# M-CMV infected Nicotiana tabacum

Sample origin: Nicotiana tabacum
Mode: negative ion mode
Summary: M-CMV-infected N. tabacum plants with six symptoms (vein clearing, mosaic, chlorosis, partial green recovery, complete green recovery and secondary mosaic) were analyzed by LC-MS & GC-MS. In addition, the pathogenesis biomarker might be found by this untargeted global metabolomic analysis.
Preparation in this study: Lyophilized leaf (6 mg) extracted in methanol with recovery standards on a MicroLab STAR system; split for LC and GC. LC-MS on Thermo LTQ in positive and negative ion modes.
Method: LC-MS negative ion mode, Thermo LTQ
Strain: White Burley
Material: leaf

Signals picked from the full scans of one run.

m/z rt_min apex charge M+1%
251.0 2.14 1.9e3 - -
471.2 2.14 8.4e2 - -
595.3 2.14 6.4e2 - -
111.2 2.15 2.2e3 - -
428.5 2.15 1.3e3 - -
258.9 2.15 1.2e3 - -
349.2 2.15 7.7e2 - -
188.1 2.16 5.2e3 - -
529.2 2.16 1.9e3 - -
231.1 2.16 1.0e3 - -
860.4 2.16 8.3e2 - -
313.3 2.16 7.6e2 - -
240.1 2.16 1.5e3 - -
244.0 2.16 1.5e3 - -
230.1 2.16 1.3e3 - -
516.7 2.16 1.3e3 1 44
271.2 2.16 1.2e3 - -
331.1 2.16 1.1e3 - -
836.1 2.16 1.1e3 - -
950.6 2.16 9.0e2 - -
262.2 2.16 8.6e2 - -
477.2 2.16 8.4e2 - -
864.8 2.16 7.4e2 - -
879.5 2.16 6.9e2 - -
855.2 2.16 6.7e2 - -
647.6 2.17 5.6e3 - -
455.2 2.17 4.4e3 1 46
292.1 2.17 3.1e3 1 22
834.6 2.17 2.9e3 - -
663.4 2.17 2.5e3 - -
253.3 2.17 2.4e3 - -
248.2 2.17 2.1e3 - -
246.2 2.17 1.6e3 - -
509.3 2.17 1.2e3 1 35
621.6 2.17 9.1e2 - -
268.2 2.17 7.6e2 - -
395.4 2.17 6.5e2 - -
438.3 2.17 4.8e3 - -
81.0 2.17 3.0e3 - -
308.0 2.17 2.3e3 - -
646.5 2.17 1.4e3 - -
321.2 2.17 1.3e3 - -
446.3 2.17 9.6e2 - -
280.1 2.17 9.5e2 - -
479.2 2.17 9.2e2 - -
662.5 2.17 7.3e2 - -
430.3 2.17 7.2e2 - -
454.1 2.18 3.7e3 - -
291.0 2.18 1.1e3 - -
319.3 2.18 9.6e2 - -
266.1 2.19 9.2e2 - -
412.3 2.19 8.4e2 - -
335.2 2.19 7.3e2 - -
434.3 2.19 6.3e2 - -
287.1 2.20 7.6e2 - -
288.9 2.21 4.3e3 1 15
245.1 2.21 3.6e3 - -
612.1 2.21 1.5e3 - -
423.3 2.21 1.9e3 1 32
311.1 2.21 6.6e2 - -
400.4 2.22 6.6e2 - -
247.1 2.23 4.1e3 - -
267.1 2.25 1.1e3 - -
357.1 2.25 7.9e2 - -
282.6 2.25 6.2e2 - -
289.0 2.26 2.4e3 - -
349.2 2.26 8.0e2 - -
417.4 2.26 1.6e3 - -
821.0 2.26 9.0e2 - -
385.1 2.26 8.5e2 - -
307.2 2.27 3.8e3 1 19
461.3 2.27 7.0e2 - -
489.8 2.27 6.4e2 - -
352.3 2.27 6.3e2 - -
367.3 2.28 3.3e3 - -
315.1 2.28 8.3e2 - -
468.3 2.28 7.3e2 - -
317.1 2.28 6.9e2 - -
429.1 2.28 6.4e2 - -
390.1 2.29 4.1e3 1 26
350.1 2.29 2.1e3 - -
406.1 2.29 1.1e3 - -
407.2 2.29 9.9e2 - -
415.2 2.29 9.4e2 - -
337.2 2.30 5.1e3 1 23
398.8 2.30 2.1e3 - -
268.1 2.30 1.4e3 - -
388.2 2.30 7.7e2 - -
218.0 2.30 7.2e2 - -
416.3 2.30 6.9e2 - -
481.1 2.30 6.4e2 - -
321.4 2.30 1.4e3 - -
236.1 2.30 1.3e3 - -
336.3 2.30 8.8e2 - -
330.3 2.30 8.5e2 - -
359.2 2.31 8.8e2 - -
423.1 2.31 7.3e2 - -
288.3 2.31 6.7e2 - -
702.4 2.31 6.2e2 - -
215.1 2.32 2.0e3 - -
